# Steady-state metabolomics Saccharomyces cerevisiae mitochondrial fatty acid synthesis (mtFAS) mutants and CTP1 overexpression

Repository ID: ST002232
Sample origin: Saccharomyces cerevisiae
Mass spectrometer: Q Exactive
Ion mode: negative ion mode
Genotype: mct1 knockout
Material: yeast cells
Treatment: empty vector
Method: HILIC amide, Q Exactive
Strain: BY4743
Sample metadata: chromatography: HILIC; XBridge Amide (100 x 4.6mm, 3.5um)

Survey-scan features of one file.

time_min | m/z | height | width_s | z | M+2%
15.30 | 78.959 | 7.0e6 | 6 | - | -
15.33 | 96.970 | 8.9e6 | 6 | - | -
15.33 | 78.959 | 7.2e6 | 11 | - | -
15.36 | 101.025 | 4.3e6 | 4 | - | -
15.41 | 369.198 | 4.5e6 | 12 | 1 | -
15.41 | 218.123 | 2.9e6 | 12 | - | -
15.41 | 145.092 | 5.6e6 | 2 | - | -
15.41 | 271.081 | 4.6e6 | 14 | - | -
15.42 | 145.092 | 7.7e6 | 5 | - | -
15.42 | 174.102 | 5.1e6 | 9 | - | -
15.42 | 619.305 | 4.0e6 | 12 | - | -
15.42 | 385.172 | 3.2e6 | 11 | 1 | -
15.42 | 521.328 | 1.8e7 | 8 | 1 | 4
15.42 | 347.216 | 1.6e7 | 8 | 1 | -
15.42 | 445.194 | 4.7e6 | 12 | - | -
15.42 | 695.440 | 4.6e6 | 8 | 1 | 11
15.45 | 96.970 | 9.8e6 | 10 | - | -
15.46 | 173.109 | 9.1e6 | 7 | - | -
15.46 | 469.204 | 4.7e6 | 23 | - | -
15.48 | 146.096 | 8.6e6 | 12 | - | -
15.48 | 485.246 | 3.1e6 | 8 | - | -
15.49 | 173.094 | 4.4e6 | 12 | 1 | -
15.52 | 96.970 | 8.9e6 | 5 | - | -
15.53 | 111.009 | 2.8e6 | 2 | - | -
15.56 | 145.093 | 7.0e6 | 2 | - | -
15.58 | 154.062 | 7.9e6 | 24 | - | -
15.58 | 316.115 | 5.1e6 | 23 | 1 | -
15.58 | 111.009 | 4.9e6 | 2 | - | -
15.58 | 226.083 | 3.6e6 | 18 | 1 | -
15.60 | 132.030 | 3.5e6 | 17 | 1 | -
15.61 | 145.094 | 5.4e6 | 4 | - | -
15.63 | 130.088 | 3.5e6 | 23 | - | -
15.64 | 111.009 | 6.9e6 | 3 | - | -
15.64 | 78.959 | 5.6e6 | 4 | - | -
15.67 | 75.009 | 4.1e6 | 1 | - | -
15.68 | 96.970 | 7.2e6 | 4 | - | -
15.70 | 78.959 | 5.6e6 | 2 | - | -
15.70 | 130.088 | 3.2e6 | 3 | - | -
15.70 | 116.929 | 2.9e6 | 11 | - | -
15.74 | 75.009 | 3.1e6 | 1 | - | -
15.75 | 96.970 | 7.9e6 | 2 | - | -
15.76 | 132.031 | 2.9e6 | 9 | - | -
15.77 | 130.088 | 3.6e6 | 9 | - | -
15.77 | 173.009 | 2.7e6 | 10 | 1 | -
15.78 | 194.906 | 7.2e6 | 11 | - | -
15.79 | 96.970 | 7.8e6 | 3 | - | -
15.79 | 78.959 | 7.8e6 | 4 | - | -
15.79 | 128.036 | 7.6e6 | 29 | - | -
15.82 | 78.959 | 4.7e6 | 1 | - | -
15.85 | 217.003 | 3.8e6 | 23 | 1 | -
15.86 | 96.970 | 6.7e6 | 3 | - | -
15.86 | 78.959 | 5.3e6 | 3 | - | -
15.89 | 96.970 | 6.4e6 | 3 | - | -
15.93 | 75.009 | 2.8e6 | 1 | - | -
15.95 | 111.009 | 1.2e7 | 4 | - | -
15.95 | 78.959 | 5.9e6 | 5 | - | -
15.98 | 75.009 | 3.3e6 | 1 | - | -
16.00 | 111.009 | 1.2e7 | 1 | - | -
16.02 | 75.009 | 3.3e6 | 2 | - | -
16.04 | 111.009 | 1.1e7 | 2 | 1 | 1
16.04 | 173.105 | 3.5e6 | 2 | 1 | -
16.06 | 75.009 | 3.1e6 | 2 | - | -
16.08 | 111.009 | 1.4e7 | 2 | 1 | -
16.08 | 96.960 | 2.9e6 | 21 | - | -
16.08 | 194.906 | 2.9e6 | 2 | - | -
16.09 | 338.989 | 3.2e6 | 2 | 1 | -
16.12 | 128.036 | 6.8e6 | 43 | - | -
16.12 | 75.009 | 4.1e6 | 2 | 1 | -
16.14 | 78.959 | 5.4e6 | 4 | - | -
16.20 | 75.009 | 3.4e6 | 2 | - | -
16.23 | 96.970 | 5.9e6 | 8 | - | -
16.24 | 194.906 | 3.3e6 | 10 | - | -
16.25 | 78.959 | 5.3e6 | 11 | - | -
16.25 | 217.003 | 3.3e6 | 16 | - | -
16.25 | 116.929 | 2.8e6 | 11 | - | -
16.25 | 75.009 | 3.6e6 | 2 | - | -
16.29 | 75.009 | 3.7e6 | 2 | - | -
16.32 | 96.970 | 5.9e6 | 11 | - | -
16.42 | 78.959 | 5.3e6 | 3 | - | -
16.42 | 145.098 | 3.7e6 | 3 | 1 | -
16.44 | 134.048 | 3.9e6 | 25 | - | -
16.45 | 75.009 | 3.3e6 | 2 | - | -
16.47 | 96.960 | 8.7e6 | 1 | - | -
16.49 | 78.959 | 5.1e6 | 8 | - | -
16.49 | 217.003 | 3.5e6 | 13 | - | -
16.49 | 111.009 | 1.1e7 | 2 | 1 | 1
16.49 | 96.970 | 5.6e6 | 2 | - | -
16.49 | 116.929 | 3.4e6 | 3 | - | -
16.49 | 194.906 | 4.8e6 | 2 | - | -
16.49 | 134.895 | 2.9e6 | 2 | - | -
16.52 | 75.009 | 3.5e6 | 1 | - | -
16.53 | 96.970 | 5.2e6 | 2 | - | -
16.58 | 96.970 | 5.2e6 | 3 | - | -
16.59 | 75.009 | 3.1e6 | 4 | - | -
16.59 | 111.009 | 1.1e7 | 2 | 1 | -
16.59 | 194.906 | 4.9e6 | 2 | - | -
16.59 | 78.959 | 4.3e6 | 1 | - | -
16.59 | 116.929 | 3.5e6 | 2 | - | -
16.63 | 191.020 | 1.7e7 | 5 | 1 | 1
16.63 | 111.009 | 7.2e6 | 6 | 1 | -
